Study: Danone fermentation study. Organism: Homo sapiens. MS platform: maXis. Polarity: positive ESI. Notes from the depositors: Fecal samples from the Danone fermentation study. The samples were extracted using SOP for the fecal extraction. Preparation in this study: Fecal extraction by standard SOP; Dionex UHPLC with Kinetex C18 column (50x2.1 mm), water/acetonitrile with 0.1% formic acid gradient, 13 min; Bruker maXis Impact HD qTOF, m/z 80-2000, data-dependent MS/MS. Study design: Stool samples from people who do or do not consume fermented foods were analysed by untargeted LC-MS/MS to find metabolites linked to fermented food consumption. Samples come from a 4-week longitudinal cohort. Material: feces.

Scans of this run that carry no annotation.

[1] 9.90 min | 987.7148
81.0727/0.51, 87.0446/0.61, 117.0921/0.83
233.1739/0.84, 245.1898/0.47, 273.1891/0.64
337.1150/0.72, 365.1312/0.51, 679.4546/0.42
737.4941/1.00, 880.9476/0.42, 902.1353/0.53
902.6169/0.60, 904.6725/0.46, 911.8394/0.45
954.6604/0.46, 960.1311/0.48, 961.1448/0.49
979.6968/0.42, 984.1635/0.63, 985.2286/0.63
986.2143/0.96

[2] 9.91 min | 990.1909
175.1319/0.02, 337.0978/0.04, 339.1252/0.03
349.2299/0.02, 389.2457/0.03, 476.3087/0.02
563.3784/0.02, 679.4484/0.04, 795.5555/0.03
880.2921/0.02, 923.2708/0.02, 959.6483/0.06
979.6990/0.03, 986.1808/0.03, 986.6895/0.04
987.2205/0.07, 987.7072/0.12, 988.1109/0.02
988.2081/0.11, 988.6027/0.06, 988.6783/0.17
990.1915/1.00

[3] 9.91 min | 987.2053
87.0405/0.14, 99.0784/0.24, 101.0977/0.23
117.0893/0.40, 157.1161/0.25, 175.1340/0.27
244.1619/0.16, 337.1071/0.56, 563.3804/0.14
565.4200/0.15, 737.5008/0.44, 738.5050/0.15
795.5415/0.14, 844.0798/0.20, 860.5494/0.17
901.5916/0.21, 902.1028/0.46, 911.6249/0.21
934.2890/0.15, 969.6702/0.20, 983.6861/0.19
987.2070/1.00

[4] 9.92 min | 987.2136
117.0915/0.61, 175.1320/0.12, 186.1275/0.12
273.2010/0.11, 337.0978/0.20, 390.2655/0.17
447.2988/0.19, 563.3749/0.10, 619.4169/0.14
621.4205/0.18, 631.3995/0.13, 679.4685/0.14
680.4679/0.11, 719.4999/0.11, 795.5470/0.15
796.5433/0.14, 902.1089/0.18, 911.6344/0.13
936.3486/0.11, 984.7355/0.20, 985.2343/0.38
987.2094/1.00

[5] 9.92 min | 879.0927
117.0901/0.06, 226.9443/0.05, 233.1780/0.06
244.1701/0.07, 317.8909/0.06, 338.0970/0.06
365.1327/0.06, 560.5115/0.05, 670.4546/0.06
699.9845/0.07, 828.0753/0.06, 850.0616/0.06
853.5727/0.10, 855.5997/0.07, 873.3825/0.06
875.5526/0.06, 875.6219/0.08, 876.1245/0.18
876.6224/0.19, 877.1195/0.08, 877.3239/0.07
879.1003/1.00

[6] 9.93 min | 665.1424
81.0308/0.33, 87.0417/0.32, 99.0808/0.26
117.0924/1.00, 157.1040/0.33, 175.1315/0.46
186.1244/0.59, 215.1461/0.32, 233.1742/0.43
247.8319/0.77, 273.1839/0.26, 302.2126/0.26
305.8696/0.30, 306.2067/0.30, 342.2253/0.28
371.2433/0.30, 409.2646/0.27, 447.2935/0.38
467.3173/0.32, 496.8305/0.29, 505.3305/0.38
663.4698/0.37

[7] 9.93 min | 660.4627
81.0312/0.56, 87.0456/0.26, 99.0806/0.37
117.0901/1.00, 157.1214/0.21, 175.1335/0.55
186.1237/0.41, 215.1448/0.31, 233.1693/0.35
244.1666/0.41, 247.8293/0.51, 248.1669/0.27
337.1133/0.26, 350.2203/0.21, 351.2291/0.24
409.2647/0.30, 447.2997/0.20, 467.3022/0.31
554.3907/0.21, 657.4366/0.66, 657.7728/0.51
658.1110/0.43

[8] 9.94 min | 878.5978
107.9570/0.06, 159.1497/0.08, 200.1221/0.10
215.1591/0.08, 217.1053/0.06, 261.1005/0.10
325.8986/0.06, 337.1046/0.07, 389.2570/0.08
409.2721/0.07, 525.3673/0.06, 553.3629/0.07
563.3923/0.08, 854.5819/0.07, 855.5911/0.12
856.1052/0.11, 874.6068/0.17, 875.6320/0.07
876.1138/0.22, 876.6208/0.27, 876.7255/0.07
878.5952/1.00

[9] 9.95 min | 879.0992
117.0890/0.05, 159.1308/0.04, 185.8956/0.04
215.1469/0.04, 337.1062/0.06, 383.2567/0.04
524.3423/0.05, 588.5473/0.04, 776.5202/0.04
826.5508/0.04, 849.2115/0.04, 855.5880/0.04
856.0938/0.05, 856.6139/0.05, 875.0938/0.07
875.2512/0.09, 875.5891/0.04, 876.1125/0.13
876.6165/0.31, 877.1215/0.16, 877.5269/0.05
879.0987/1.00

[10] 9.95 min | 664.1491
87.0438/0.41, 117.0918/0.67, 175.1319/0.52
186.1238/0.58, 233.1770/0.58, 244.1645/0.39
267.1834/0.80, 268.1877/0.37, 286.8596/0.57
305.8753/1.00, 325.2128/0.36, 380.2471/0.58
429.2886/0.36, 438.2890/0.61, 447.2894/0.72
467.3108/0.48, 496.3310/0.41, 496.8341/0.37
505.3336/0.87, 563.3741/0.42, 621.4135/0.52
660.1287/0.57

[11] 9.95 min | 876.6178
87.0414/0.13, 157.1269/0.14, 175.1312/0.14
215.1432/0.15, 273.2049/0.15, 331.2040/0.11
337.1085/0.15, 380.2364/0.14, 563.3839/0.20
612.4246/0.23, 814.7689/0.13, 853.5818/0.12
855.6002/0.30, 856.0970/0.11, 872.5706/0.48
873.0027/0.11, 873.0870/0.84, 873.6022/1.00
874.0999/0.35, 874.6221/0.16, 874.9171/0.16
876.6259/0.40

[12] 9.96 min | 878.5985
87.0424/0.05, 99.0871/0.04, 159.1384/0.05
220.9635/0.06, 226.9563/0.06, 233.1770/0.05
337.1079/0.05, 429.2899/0.06, 621.4130/0.05
667.4711/0.05, 822.2468/0.05, 855.5918/0.11
856.0955/0.07, 874.0970/0.09, 874.5876/0.14
874.9495/0.05, 875.0941/0.05, 875.2830/0.05
876.1144/0.37, 876.6171/0.42, 876.9941/0.09
878.5987/1.00

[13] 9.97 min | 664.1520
81.0309/0.56, 87.0431/0.34, 99.0809/0.30
117.0906/0.50, 175.1338/0.42, 186.1243/0.48
233.1740/0.33, 244.1635/0.35, 247.8314/0.67
248.1619/0.40, 267.1755/1.00, 273.1864/0.55
286.8625/0.52, 325.2196/0.45, 389.2528/0.47
409.2700/0.35, 438.7858/0.32, 447.2957/0.46
505.3337/0.49, 525.3474/0.39, 563.3784/0.37
621.4212/0.74

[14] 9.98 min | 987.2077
87.0430/0.27, 99.0808/0.16, 115.0759/0.14
117.0908/0.20, 175.1350/0.21, 371.2419/0.12
447.2963/0.11, 506.3361/0.11, 563.3920/0.15
621.4197/0.13, 679.4706/0.18, 737.5010/0.21
795.5435/0.17, 853.5933/0.22, 911.6271/0.17
965.6404/0.13, 966.1665/0.13, 966.6625/0.15
967.1810/0.11, 984.6937/0.11, 985.2313/0.16
987.2088/1.00

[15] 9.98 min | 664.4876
81.0307/0.76, 87.0454/0.79, 99.0814/0.67
117.0911/1.00, 175.1312/0.51, 186.1244/0.68
215.1455/0.49, 233.1774/0.61, 244.1652/0.93
267.1775/0.80, 273.1955/0.63, 305.8742/0.48
380.2555/0.53, 409.2705/0.66, 409.7697/0.43
447.2911/0.53, 467.3100/0.65, 496.3352/0.47
505.3385/0.76, 525.3517/0.48, 545.3646/0.50
563.3736/0.75

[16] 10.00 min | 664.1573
81.0298/0.52, 87.0441/1.00, 117.0911/0.75
175.1307/0.62, 215.1441/0.44, 228.8209/0.43
233.1746/0.43, 244.1643/0.44, 247.8318/0.63
248.1619/0.47, 267.1794/0.89, 273.1875/0.59
325.2202/0.49, 389.2502/0.59, 409.2669/0.86
438.2938/0.91, 447.2950/0.76, 467.3052/0.51
496.3240/0.57, 505.3352/0.82, 621.4200/0.70
661.4554/0.45

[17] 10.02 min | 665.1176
87.0433/0.62, 99.0810/0.57, 117.0909/1.00
175.1371/0.48, 186.1242/0.64, 215.1461/0.55
233.1751/0.53, 244.1675/0.55, 247.8331/0.68
255.1550/0.63, 305.8720/0.84, 325.2239/0.51
389.2502/0.67, 409.2666/0.49, 438.2895/0.55
447.2907/0.72, 496.3269/0.70, 505.3348/0.94
563.3790/0.45, 603.4059/0.45, 621.4185/0.80
661.4571/0.51

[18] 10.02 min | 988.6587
81.0306/0.04, 87.0429/0.16, 117.0933/0.05
175.1350/0.03, 389.2482/0.06, 505.3372/0.04
563.3691/0.06, 564.3819/0.03, 621.4200/0.05
679.4575/0.06, 680.4670/0.04, 737.4958/0.05
738.5035/0.03, 795.5369/0.10, 937.6329/0.03
965.6670/0.09, 966.1566/0.08, 966.6604/0.05
969.6792/0.05, 986.1750/0.24, 986.6770/0.34
988.6582/1.00

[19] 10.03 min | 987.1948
87.0436/0.27, 99.0794/0.13, 203.1282/0.09
313.1988/0.10, 447.2887/0.14, 505.3336/0.25
563.3815/0.08, 564.3710/0.11, 621.4248/0.15
679.4584/0.19, 737.5003/0.21, 738.5031/0.10
795.5414/0.13, 853.5817/0.11, 911.6268/0.09
965.6594/0.15, 966.1564/0.22, 966.6588/0.12
984.2015/0.12, 984.7198/0.11, 985.2263/0.07
987.2037/1.00

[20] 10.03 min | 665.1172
87.0431/0.83, 99.0798/0.48, 101.0957/0.44
117.0902/0.87, 175.1320/0.45, 233.1769/0.58
244.1665/0.46, 247.8335/0.60, 248.1632/0.49
267.1765/0.93, 305.8677/0.63, 325.2206/0.49
344.8970/0.46, 389.2485/0.67, 409.2589/0.46
438.2938/0.52, 447.2949/0.95, 467.3091/0.50
505.3301/1.00, 525.8490/0.44, 563.3754/0.84
621.4182/0.51

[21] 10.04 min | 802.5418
87.0458/0.21, 117.0907/0.05, 218.7892/0.05
229.1477/0.08, 261.1722/0.05, 291.2202/0.06
337.1080/0.17, 365.1289/0.06, 597.3908/0.05
667.4476/0.07, 784.5538/0.05, 786.8875/0.07
795.3586/0.05, 798.8965/0.06, 799.2327/0.09
799.6058/0.08, 799.7717/0.07, 800.0408/0.05
800.4988/0.13, 800.5548/0.32, 800.8895/0.36
802.5406/1.00

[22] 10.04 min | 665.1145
81.0300/0.57, 87.0431/0.70, 99.0823/0.33
117.0902/0.71, 157.1050/0.60, 175.1334/0.41
186.1233/0.38, 228.8176/0.40, 233.1745/0.60
244.1649/0.29, 247.8304/0.81, 267.1772/1.00
273.1846/0.30, 325.2175/0.69, 380.2481/0.51
389.2511/0.45, 409.2672/0.41, 438.2897/0.50
447.2927/0.71, 505.3359/0.40, 563.3799/0.60
621.4220/0.61

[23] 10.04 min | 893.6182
81.0282/0.07, 101.0688/0.07, 117.0891/0.29
154.1102/0.08, 157.1199/0.08, 244.1658/0.07
274.1872/0.07, 334.8840/0.08, 337.1204/0.09
525.3395/0.09, 558.9568/0.07, 565.3995/0.08
667.3094/0.07, 737.5069/0.11, 841.5733/0.20
841.9183/0.09, 842.2238/0.10, 866.5857/0.07
890.9788/0.13, 891.1036/0.07, 891.6455/0.21
893.6204/1.00

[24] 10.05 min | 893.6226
157.1203/0.09, 200.1205/0.07, 337.1064/0.08
343.2586/0.07, 421.3031/0.08, 496.8315/0.07
583.8868/0.07, 612.9260/0.07, 667.8080/0.08
670.9595/0.08, 719.4915/0.07, 802.5403/0.08
815.5392/0.08, 841.5889/0.19, 841.8867/0.12
842.5929/0.10, 889.6727/0.07, 890.1794/0.07
891.1562/0.14, 891.5786/0.11, 891.6517/0.26
893.6187/1.00

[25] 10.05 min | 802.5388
87.0463/0.12, 99.0828/0.06, 175.1274/0.08
203.1326/0.06, 244.1741/0.08, 258.1595/0.07
275.1948/0.05, 315.1953/0.06, 481.3173/0.06
559.3661/0.06, 729.3988/0.06, 759.5439/0.05
767.8643/0.06, 787.2134/0.05, 798.9081/0.05
799.5459/0.11, 800.2448/0.07, 800.5527/0.22
800.6378/0.05, 800.8886/0.38, 801.0330/0.06
802.5432/1.00

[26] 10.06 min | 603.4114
87.0439/0.07, 117.0870/0.06, 226.9484/0.10
232.9842/0.06, 248.9909/0.06, 266.9729/0.07
273.2761/0.06, 281.0993/0.06, 293.2000/0.12
317.1211/0.06, 319.1845/0.08, 330.9924/0.08
337.1101/0.09, 365.1378/0.11, 373.9205/0.07
400.9350/0.08, 487.3156/0.07, 537.9427/0.07
582.8537/0.10, 600.4374/0.07, 601.5329/0.13
603.4109/1.00

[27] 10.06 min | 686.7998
117.0892/0.15, 139.0742/0.09, 200.1209/0.15
215.1521/0.14, 247.8303/0.16, 287.1886/0.14
337.1018/0.12, 366.1396/0.10, 466.3127/0.11
496.3516/0.09, 595.0974/0.11, 643.4413/0.13
666.8044/0.09, 667.4634/0.63, 667.7872/0.25
668.1268/0.43, 679.1399/0.10, 683.3969/0.09
683.4473/0.09, 683.8938/0.09, 684.4728/0.33
686.8097/1.00

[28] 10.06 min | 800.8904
175.1359/0.99, 203.1225/0.87, 337.1025/0.82
389.2529/0.57, 417.2586/0.71, 418.9669/0.53
443.2831/0.46, 588.4036/0.47, 628.4165/0.46
632.9913/0.47, 719.5020/0.60, 746.5071/0.54
784.0632/0.50, 797.0699/0.46, 797.5502/0.57
798.2010/0.65, 798.4384/0.58, 798.5546/0.75
798.9097/1.00, 799.2096/0.90

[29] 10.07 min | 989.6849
87.0451/0.04, 157.1021/0.01, 203.1347/0.01
505.3357/0.01, 563.3749/0.02, 564.3891/0.01
621.4085/0.01, 679.4653/0.02, 737.4977/0.03
795.5458/0.02, 853.5818/0.01, 911.6392/0.01
965.6542/0.01, 966.1597/0.04, 966.6633/0.02
969.6832/0.02, 986.1876/0.09, 986.6847/0.11
987.0545/0.01, 987.2018/0.17, 987.7148/0.14
989.6857/1.00

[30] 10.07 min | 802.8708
87.0428/0.13, 99.0830/0.06, 117.0922/0.05
229.1446/0.06, 283.1487/0.06, 337.1111/0.21
365.1368/0.06, 591.3492/0.07, 592.3643/0.05
682.4883/0.06, 744.5087/0.06, 759.3730/0.06
763.1857/0.07, 787.8715/0.09, 798.9033/0.10
799.4838/0.07, 799.5958/0.08, 800.4758/0.06
800.5522/0.25, 800.8876/0.41, 801.2275/0.30
802.8727/1.00

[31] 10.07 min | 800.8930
87.0413/0.72, 99.0797/0.18, 158.9609/0.18
175.1335/0.27, 200.1186/0.32, 203.1257/0.39
261.1727/0.33, 276.8460/0.25, 280.9796/0.21
329.1919/0.18, 337.1162/0.22, 487.3168/0.20
510.3271/0.24, 533.3184/0.20, 632.4388/0.24
786.5375/0.19, 787.5522/0.32, 797.5581/0.21
797.6630/0.18, 798.1867/0.19, 799.2365/0.50
800.8837/1.00

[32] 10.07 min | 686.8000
162.0200/0.11, 208.9140/0.18, 301.2166/0.11
336.8627/0.11, 337.1007/0.31, 364.1441/0.11
366.1660/0.13, 375.2307/0.14, 447.2937/0.14
512.6721/0.11, 551.3682/0.11, 643.4586/0.12
667.4553/0.42, 667.7933/0.29, 668.1130/0.21
668.4495/0.24, 683.4550/0.28, 683.9496/0.13
684.4308/0.12, 684.4902/0.21, 684.9636/0.14
686.8051/1.00

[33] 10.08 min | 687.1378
81.0299/0.07, 117.0904/0.16, 190.9048/0.10
214.1183/0.07, 242.0705/0.07, 247.8346/0.15
267.1772/0.08, 305.8657/0.09, 349.7764/0.07
495.3342/0.09, 643.4272/0.10, 666.7755/0.18
667.4531/0.30, 667.7909/0.21, 668.1199/0.19
668.4591/0.09, 668.7904/0.16, 684.4884/0.15
684.8262/0.09, 684.9649/0.08, 685.4377/1.00
687.1329/0.80

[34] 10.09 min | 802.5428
87.0434/0.30, 117.0895/0.13, 186.1333/0.08
229.1466/0.10, 258.1585/0.08, 337.1046/0.07
420.7977/0.07, 427.6982/0.08, 452.2973/0.10
465.7552/0.09, 603.4197/0.09, 667.7769/0.09
707.4575/0.08, 787.2046/0.09, 795.9828/0.09
799.9310/0.12, 800.5096/0.13, 800.5551/0.25
800.7148/0.10, 800.8900/0.36, 801.0311/0.10
802.5422/1.00

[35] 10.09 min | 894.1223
87.0397/0.10, 99.0826/0.08, 175.1284/0.10
200.1265/0.08, 284.1730/0.06, 344.9095/0.07
389.2513/0.07, 480.1095/0.08, 505.7745/0.06
528.3558/0.06, 723.0439/0.06, 737.5109/0.07
842.5952/0.07, 876.2155/0.06, 878.5812/0.10
890.2765/0.08, 891.1337/0.17, 891.5664/0.07
891.6314/0.21, 892.1649/0.11, 892.5747/0.07
894.1237/1.00

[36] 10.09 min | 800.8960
87.0452/0.71, 117.0908/0.20, 203.0985/0.14
203.1270/0.27, 223.0997/0.12, 229.1466/0.13
261.1711/0.19, 287.1891/0.18, 319.2271/0.15
335.7340/0.12, 337.0981/0.15, 509.2609/0.12
533.1619/0.13, 552.7831/0.12, 627.4105/0.13
676.8562/0.12, 744.1552/0.17, 767.8574/0.14
785.2024/0.13, 797.9877/0.14, 799.2441/0.14
800.8862/1.00

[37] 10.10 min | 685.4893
81.0306/0.70, 87.0444/0.63, 99.0814/0.61
117.0907/0.53, 175.1320/1.00, 186.1216/0.68
190.9010/0.46, 233.1768/0.66, 244.1647/0.43
267.1881/0.61, 286.8572/0.78, 302.1929/0.41
621.4087/0.40, 662.7189/0.40, 667.4500/0.69
667.7815/0.41, 668.1167/0.80, 671.0261/0.49
679.8020/0.61, 680.1611/0.39, 683.4513/0.40
683.9525/0.42

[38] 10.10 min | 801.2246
87.0435/1.00, 158.9676/0.26, 203.1298/0.35
206.1452/0.22, 226.9515/0.24, 295.8618/0.20
313.1953/0.22, 668.1260/0.28, 707.4766/0.36
750.2147/0.22, 765.4685/0.26, 777.5299/0.22
783.1176/0.21, 786.8657/0.35, 787.1620/0.33
798.6190/0.22, 798.8958/0.23, 799.2421/0.34
799.4842/0.23, 799.5270/0.67, 799.5797/0.32
801.2267/0.97

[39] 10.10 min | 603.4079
99.0845/0.06, 175.0328/0.05, 185.1111/0.06
235.1563/0.06, 264.1898/0.06, 267.1697/0.06
288.3241/0.06, 317.0177/0.05, 337.0997/0.05
365.1409/0.07, 366.1389/0.08, 375.3426/0.06
435.9208/0.05, 533.0585/0.05, 563.0152/0.08
595.8734/0.06, 600.4402/0.07, 600.4808/0.09
601.3860/0.08, 601.5413/0.09, 601.5690/0.08
603.4111/1.00

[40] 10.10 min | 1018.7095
87.0433/0.10, 186.1270/0.06, 365.1353/0.08
457.2752/0.08, 488.7029/0.06, 796.5494/0.06
802.8654/0.06, 851.5609/0.07, 853.6368/0.07
861.6061/0.09, 930.6132/0.08, 979.6909/0.06
983.6419/0.07, 989.1603/0.15, 990.1876/0.06
1006.2740/0.06, 1012.6022/0.06, 1014.2700/0.08
1015.2122/0.14, 1016.2338/0.19, 1016.7097/0.13
1018.7111/1.00

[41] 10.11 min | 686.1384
81.0297/0.27, 117.0911/0.13, 175.1336/0.17
226.9455/0.10, 233.1735/0.19, 240.1302/0.11
243.1530/0.13, 291.2126/0.11, 331.2221/0.18
417.2516/0.12, 487.3324/0.12, 603.4083/0.12
609.9559/0.11, 634.4230/0.12, 667.4737/0.12
667.6797/0.10, 667.8077/0.11, 668.1015/0.12
683.4537/0.11, 683.9454/0.11, 684.4485/0.27
686.1292/1.00

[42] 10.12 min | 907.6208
99.0788/0.18, 101.0969/0.16, 117.0882/0.15
177.1180/0.18, 295.2043/0.17, 337.1045/0.17
338.1130/0.22, 364.1873/0.15, 371.2390/0.16
445.1849/0.15, 667.8291/0.14, 737.1827/0.15
863.5870/0.18, 864.6068/0.15, 872.5605/0.21
885.1193/0.25, 904.0638/0.15, 904.6175/0.30
905.1530/0.30, 905.2909/0.15, 905.6326/0.30
907.6232/1.00

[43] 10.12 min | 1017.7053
158.9749/0.28, 298.9747/0.19, 321.2350/0.26
337.1088/0.59, 365.1343/0.21, 371.2405/0.20
434.3983/0.19, 589.3438/0.19, 668.1378/0.26
717.0138/0.21, 735.4008/0.22, 796.5549/0.22
803.8835/0.19, 866.5762/0.21, 880.0402/0.22
883.6223/0.23, 931.1210/0.21, 989.1990/0.23
989.6666/0.54, 990.1870/0.32, 1014.7186/0.34
1015.7227/1.00

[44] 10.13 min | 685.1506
81.0273/0.58, 87.0423/0.67, 101.0951/0.52
117.0907/0.88, 159.1378/0.61, 186.1226/0.61
244.1697/0.97, 247.8313/0.54, 273.1823/0.66
305.8720/0.77, 325.2280/0.49, 343.9028/0.54
363.9116/0.48, 366.1460/0.53, 438.2877/0.76
447.2912/1.00, 458.3069/0.55, 679.4624/0.55
681.7933/0.47, 681.9745/0.57, 683.4449/0.68
685.1487/0.70

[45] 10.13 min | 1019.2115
87.0437/0.16, 117.0903/0.08, 275.9748/0.06
322.7361/0.06, 337.1084/0.07, 339.1122/0.07
429.2830/0.09, 795.5425/0.06, 967.6740/0.06
989.6683/0.08, 990.1822/0.08, 995.1854/0.09
995.6669/0.06, 996.7064/0.05, 1015.2274/0.07
1015.6968/0.10, 1016.2053/0.14, 1016.2630/0.10
1016.7307/0.31, 1017.2337/0.18, 1017.7030/0.75
1019.2087/1.00

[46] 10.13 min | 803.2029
87.0445/0.38, 131.9924/0.08, 145.0900/0.10
197.1135/0.10, 200.1270/0.11, 203.1267/0.11
206.1455/0.08, 287.1855/0.11, 305.8805/0.08
337.1018/0.09, 446.3218/0.08, 533.3340/0.12
601.3994/0.10, 787.1923/0.12, 799.2277/0.14
799.5193/0.18, 800.4918/0.11, 800.5516/0.39
800.8928/0.64, 801.2112/0.54, 801.5494/0.27
803.2130/1.00

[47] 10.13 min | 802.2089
87.0458/0.18, 99.0809/0.08, 117.0925/0.10
158.9650/0.05, 295.8594/0.09, 360.2389/0.05
568.3799/0.06, 631.4304/0.05, 709.4781/0.05
733.5036/0.05, 755.0362/0.06, 787.5389/0.06
797.6654/0.05, 797.7454/0.05, 798.8903/0.06
799.2200/0.07, 799.5241/0.14, 799.9156/0.06
800.0426/0.10, 800.4263/0.05, 800.5651/0.29
802.2068/1.00

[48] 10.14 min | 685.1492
99.0802/0.79, 101.0958/0.47, 117.0883/0.71
157.1012/0.31, 186.1233/0.71, 228.8190/0.33
229.1430/0.71, 233.1747/0.53, 244.1642/0.51
255.1579/0.37, 267.1813/0.76, 273.1843/0.35
364.2488/0.32, 409.2646/0.33, 445.2717/0.32
678.7259/0.31, 679.4667/0.44, 682.4316/0.51
682.8355/0.39, 683.4368/0.59, 683.5116/0.37
685.1442/1.00

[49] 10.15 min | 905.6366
99.0801/0.11, 117.0887/0.14, 203.1644/0.14
253.1446/0.11, 588.5380/0.13, 625.8811/0.10
735.4561/0.18, 736.4630/0.15, 864.5068/0.09
872.5894/0.17, 881.6461/0.11, 884.5835/0.15
885.1539/0.12, 901.6041/0.71, 902.1005/0.65
902.6144/1.00, 902.9675/0.11, 903.1260/0.57
903.5417/0.12, 903.6539/0.20, 904.1151/0.13
905.6487/0.37

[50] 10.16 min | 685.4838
81.0285/0.30, 87.0437/1.00, 117.0923/0.71
118.0914/0.36, 175.1329/0.44, 186.1241/0.98
273.1868/0.42, 302.2033/0.49, 313.2030/0.33
331.2088/0.29, 344.9091/0.28, 363.9081/0.30
389.2458/0.39, 409.2744/0.31, 437.2900/0.28
447.2854/0.37, 487.3223/0.49, 496.3305/0.48
545.3832/0.31, 621.4229/0.40, 679.4811/0.39
680.4726/0.31

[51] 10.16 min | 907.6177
157.1203/0.06, 206.1380/0.09, 215.1647/0.04
242.2829/0.04, 297.2059/0.04, 406.3312/0.04
769.0096/0.05, 856.6054/0.05, 863.5761/0.04
881.2719/0.06, 884.6057/0.11, 885.1086/0.12
886.6337/0.05, 903.1111/0.19, 903.6347/0.14
903.7069/0.05, 904.1383/0.08, 904.9565/0.06
905.1331/0.15, 905.6387/0.30, 906.1098/0.05
907.6155/1.00

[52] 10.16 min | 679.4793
99.0798/0.03, 117.0886/0.04, 157.1242/0.05
175.1319/0.04, 226.9524/0.03, 313.2024/0.05
337.1050/0.57, 338.1093/0.11, 339.1092/0.03
365.0710/0.03, 365.1364/1.00, 366.1377/0.15
389.2519/0.03, 496.3312/0.03, 675.9573/0.03
676.4562/0.04, 676.7872/0.13, 677.1191/0.11
677.4087/0.30

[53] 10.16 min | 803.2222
87.0456/0.20, 203.1269/0.06, 205.1288/0.07
226.9481/0.06, 258.1622/0.09, 360.2202/0.05
383.2531/0.05, 475.2925/0.06, 591.3931/0.06
738.2914/0.07, 784.2437/0.05, 787.8748/0.05
799.5209/0.07, 799.5660/0.05, 799.8995/0.06
800.5328/0.27, 800.8837/0.52, 801.0270/0.06
801.1350/0.06, 801.2241/0.41, 801.5602/0.26
803.2112/1.00

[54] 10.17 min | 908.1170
87.0455/0.09, 117.0923/0.06, 157.1219/0.04
337.1100/0.04, 344.9021/0.05, 371.2417/0.04
488.0136/0.04, 523.0042/0.04, 734.6216/0.05
795.2203/0.04, 805.5164/0.04, 873.0873/0.06
884.6060/0.06, 885.1014/0.08, 886.1059/0.05
903.6143/0.04, 904.6249/0.08, 905.1401/0.27
905.5563/0.04, 905.6340/0.21, 906.1420/0.17
908.1178/1.00

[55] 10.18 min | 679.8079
87.0439/0.04, 101.0955/0.04, 117.0912/0.15
175.1356/0.07, 215.1451/0.05, 247.8289/0.05
248.1699/0.04, 337.1047/0.71, 338.1062/0.13
365.1349/1.00, 366.1384/0.25, 367.1458/0.04
380.2434/0.05, 466.3068/0.04, 631.3935/0.05
663.4444/0.06, 676.4443/0.04, 676.7876/0.07
677.1146/0.12, 677.4092/0.41, 677.4545/0.14
677.7855/0.07

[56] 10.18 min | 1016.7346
81.0370/0.27, 87.0446/0.73, 99.0786/0.40
115.0725/0.23, 117.0901/0.29, 274.0467/0.20
371.2487/0.22, 621.4227/0.25, 679.4543/0.40
779.0609/0.20, 793.5324/0.27, 795.5449/0.21
853.5932/0.29, 930.6251/0.35, 994.6750/0.35
995.1658/0.29, 995.2107/0.27, 996.1862/0.45
1012.7330/0.25, 1013.7557/0.42, 1015.2109/1.00
1016.7328/0.92

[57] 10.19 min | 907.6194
157.1215/0.10, 181.1129/0.05, 255.1544/0.05
398.9171/0.05, 565.1209/0.06, 603.4111/0.06
695.0001/0.05, 730.0266/0.05, 730.1544/0.06
850.0875/0.05, 884.6071/0.13, 885.1135/0.06
903.1251/0.12, 903.6272/0.06, 904.1356/0.07
904.2716/0.06, 904.9820/0.06, 905.1494/0.26
905.3031/0.05, 905.5171/0.09, 905.6413/0.22
907.6188/1.00

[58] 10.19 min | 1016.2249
87.0444/0.90, 117.0925/0.23, 157.1028/0.30
203.1274/0.21, 233.1752/0.22, 350.2817/0.22
515.3135/0.20, 551.0532/0.24, 563.3773/0.41
737.4982/0.46, 795.5361/0.33, 853.5692/0.28
908.6161/0.23, 912.6254/0.21, 930.6020/0.24
994.6627/0.24, 994.6992/0.35, 995.1772/0.51
995.6865/0.43, 996.1637/0.21, 1013.2274/0.37
1016.2188/1.00

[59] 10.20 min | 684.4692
81.0315/0.65, 87.0444/0.97, 101.0959/0.67
115.0726/0.63, 117.0897/0.83, 186.1234/0.75
200.1238/0.67, 215.1456/0.66, 233.1701/0.63
247.8312/0.79, 267.1780/0.52, 305.8757/0.52
325.2205/0.61, 389.2541/0.89, 409.2696/0.60
429.2821/0.63, 495.3399/0.57, 563.3780/0.70
621.4227/0.57, 679.4608/1.00, 680.7175/0.74
684.4654/0.82

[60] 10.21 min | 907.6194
350.4027/0.04, 351.2450/0.04, 353.2356/0.04
354.2343/0.08, 469.3061/0.04, 494.8232/0.04
686.8073/0.06, 850.5748/0.04, 852.5743/0.04
864.0842/0.07, 864.5315/0.06, 874.1451/0.04
886.1078/0.11, 886.6169/0.10, 886.7242/0.05
903.1124/0.11, 903.6050/0.04, 904.6254/0.12
905.1398/0.21, 905.6379/0.32, 905.7247/0.04
907.6203/1.00

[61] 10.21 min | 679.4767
87.0429/0.05, 101.0938/0.06, 117.0916/0.04
186.1248/0.05, 286.8600/0.06, 313.1922/0.06
337.1064/0.40, 338.1103/0.07, 365.1348/1.00
366.1379/0.23, 367.1420/0.07, 380.7546/0.04
389.2569/0.05, 447.2965/0.06, 468.3105/0.04
496.8374/0.04, 621.4258/0.04, 675.9529/0.05
676.7959/0.06, 677.1195/0.11, 677.4105/0.22
679.4701/0.07

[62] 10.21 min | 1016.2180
81.0303/0.12, 87.0432/0.51, 99.0812/0.17
175.1298/0.12, 331.2079/0.10, 447.2874/0.11
563.3774/0.15, 563.4077/0.15, 737.5033/0.31
795.5434/0.13, 853.5811/0.25, 911.6301/0.20
912.6282/0.11, 930.6109/0.10, 994.6823/0.25
995.1879/0.33, 995.6849/0.19, 1013.2291/0.12
1013.6392/0.10, 1013.7335/0.18, 1014.6583/0.11
1016.2287/1.00

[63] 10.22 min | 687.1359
81.0301/0.04, 87.0434/0.05, 117.0903/0.05
175.1337/0.03, 186.1266/0.03, 215.1428/0.03
233.1735/0.03, 244.1651/0.03, 247.8314/0.03
267.1770/0.03, 305.8738/0.04, 325.2155/0.02
389.2570/0.02, 505.3369/0.02, 621.4235/0.03
679.4595/0.03, 684.4630/0.04, 684.8057/0.04
685.1484/0.06, 685.4397/0.10, 685.4743/0.08
687.1364/1.00
